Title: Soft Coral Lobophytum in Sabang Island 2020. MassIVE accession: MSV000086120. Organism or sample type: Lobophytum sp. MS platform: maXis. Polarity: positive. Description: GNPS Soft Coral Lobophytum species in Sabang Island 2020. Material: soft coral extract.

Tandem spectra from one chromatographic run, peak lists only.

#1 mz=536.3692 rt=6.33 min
184.0522 ... 100; 474.2995 ... 43; 104.0766 ... 34; 536.3693 ... 18; 475.3018 ... 14; 185.0541 ... 6; 473.2949 ... 6; 533.3743 ... 5; 353.2969 ... 5; 86.0634 ... 4; 146.9564 ... 4; 105.0795 ... 4; 124.9718 ... 3; 476.3102 ... 3; 416.3097 ... 3; 480.3087 ... 3; 518.3594 ... 2

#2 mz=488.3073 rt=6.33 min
445.2622 ... 100; 176.9710 ... 28; 447.2766 ... 27; 488.3083 ... 14; 446.2644 ... 13; 427.2440 ... 10; 184.0495 ... 10; 120.9357 ... 9; 176.0844 ... 9; 194.9805 ... 8; 485.3094 ... 8; 374.1687 ... 6; 247.1263 ... 5; 104.9599 ... 5; 365.2933 ... 5; 430.2198 ... 5; 481.2585 ... 5; 240.0164 ... 5; 383.1748 ... 5; 216.9763 ... 5

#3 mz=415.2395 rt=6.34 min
415.2380 ... 100; 355.2132 ... 27; 104.0750 ... 25; 184.0531 ... 17; 413.2269 ... 14; 275.1620 ... 9; 162.9242 ... 8; 255.1949 ... 7; 293.1745 ... 6; 274.8200 ... 6; 315.1547 ... 5; 353.1993 ... 5; 105.0390 ... 5; 284.1650 ... 5; 373.1503 ... 5; 139.0052 ... 4; 356.2188 ... 4; 228.9715 ... 4; 130.9769 ... 4; 117.0401 ... 4; 180.9342 ... 4; 263.1047 ... 4; 225.9984 ... 4; 107.0555 ... 4; 192.9357 ... 3; 148.9891 ... 3; 172.9278 ... 3; 124.9723 ... 3

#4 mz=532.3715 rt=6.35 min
473.2961 ... 100; 474.2996 ... 27; 104.0764 ... 24; 532.3722 ... 15; 146.9569 ... 7; 86.0633 ... 4; 475.3029 ... 4; 184.0515 ... 3

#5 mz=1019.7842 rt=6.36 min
510.3892 ... 100; 511.3925 ... 29; 104.0766 ... 18; 1019.7841 ... 12; 512.3941 ... 5; 532.3732 ... 4

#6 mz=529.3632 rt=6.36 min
473.2965 ... 100; 104.0766 ... 21; 474.2994 ... 15; 529.3622 ... 4; 86.0630 ... 3; 146.9570 ... 3; 499.8279 ... 3; 492.3779 ... 2

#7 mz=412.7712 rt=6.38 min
275.1590 ... 100; 284.1677 ... 82; 184.0531 ... 64; 104.0756 ... 62; 315.1505 ... 62; 333.1617 ... 44; 301.6725 ... 43; 296.0428 ... 42; 293.1720 ... 41; 228.9589 ... 40; 167.0223 ... 32; 137.0329 ... 30; 316.1532 ... 28; 112.9610 ... 27; 158.0137 ... 24; 125.0335 ... 22; 254.9760 ... 22; 371.2033 ... 22; 135.0906 ... 20; 181.1008 ... 19; 411.2332 ... 19; 258.0274 ... 18; 198.9503 ... 18; 154.9158 ... 17; 239.0422 ... 16; 244.0085 ... 15; 136.0933 ... 15; 355.1922 ... 15

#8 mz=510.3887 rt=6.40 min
104.0765 ... 100; 184.0520 ... 79; 510.3885 ... 60; 124.9722 ... 22; 86.0632 ... 11; 105.0801 ... 8; 185.0557 ... 4; 166.0394 ... 4

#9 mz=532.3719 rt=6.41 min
473.2961 ... 100; 474.2992 ... 29; 104.0768 ... 21; 146.9563 ... 6; 475.3009 ... 4; 184.0518 ... 3; 471.2807 ... 2

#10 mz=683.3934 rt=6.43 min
683.3931 ... 100; 367.1796 ... 7; 339.1832 ... 3; 368.1835 ... 2; 665.3830 ... 1; 639.4000 ... 1; 340.1881 ... 1; 655.3970 ... 1; 666.3823 ... 1; 325.2022 ... 1

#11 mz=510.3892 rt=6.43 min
104.0767 ... 100; 184.0520 ... 82; 510.3892 ... 67; 124.9721 ... 20; 86.0633 ... 12; 105.0801 ... 7; 185.0565 ... 4; 166.0401 ... 3; 508.3761 ... 3

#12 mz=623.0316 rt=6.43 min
623.0319 ... 100; 540.0042 ... 85; 477.9865 ... 37; 558.0159 ... 25; 393.9636 ... 18; 475.9911 ... 17; 455.9829 ... 16; 413.9708 ... 12; 415.9665 ... 12; 541.0076 ... 11; 331.9446 ... 9; 351.9508 ... 7; 457.9795 ... 6; 373.9576 ... 6; 289.9292 ... 6; 395.9555 ... 4; 478.9870 ... 4; 353.9469 ... 4; 290.9146 ... 4; 287.9361 ... 4
